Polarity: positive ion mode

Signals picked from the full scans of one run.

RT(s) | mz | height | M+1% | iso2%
563 | 143.964 | 3.0e1 | - | -
563 | 145.948 | 1.7e1 | - | -
563 | 169.965 | 6.0e0 | - | -
563 | 100.511 | 3.3e1 | - | -
564 | 139.024 | 1.1e1 | - | -
564 | 100.025 | 6.8e0 | - | -
564 | 157.066 | 4.1e0 | - | -
565 | 145.001 | 6.1e0 | - | -
566 | 112.974 | 5.1e0 | - | -
567 | 129.041 | 9.4e0 | - | -
567 | 128.956 | 3.3e1 | - | -
568 | 141.965 | 6.3e1 | - | -
568 | 101.999 | 6.1e0 | - | -
568 | 100.515 | 3.3e1 | - | -
568 | 112.519 | 2.0e1 | - | -
569 | 100.507 | 2.7e1 | - | -
569 | 140.004 | 1.8e1 | - | -
569 | 200.998 | 1.3e1 | - | -
570 | 126.968 | 9.1e0 | - | -
570 | 184.986 | 5.6e1 | - | -
570 | 101.505 | 5.1e0 | - | -
571 | 111.522 | 3.6e1 | - | -
571 | 113.035 | 7.3e0 | - | -
572 | 184.991 | 6.5e1 | - | -
573 | 140.960 | 8.7e0 | - | -
573 | 148.971 | 7.1e0 | - | -
573 | 165.062 | 4.1e0 | - | -
573 | 130.014 | 1.4e1 | - | -
573 | 119.052 | 7.1e0 | - | -
574 | 113.017 | 2.5e1 | - | -
575 | 100.503 | 2.0e1 | - | -
575 | 100.005 | 5.1e0 | - | -
575 | 100.517 | 2.2e1 | - | -
575 | 139.029 | 1.4e1 | - | -
576 | 410.761 | 4.1e0 | - | -
577 | 172.981 | 3.4e1 | - | -
577 | 101.073 | 1.8e1 | - | -
578 | 126.968 | 6.9e0 | - | -
579 | 113.017 | 2.2e1 | - | -
580 | 111.524 | 4.2e1 | - | -
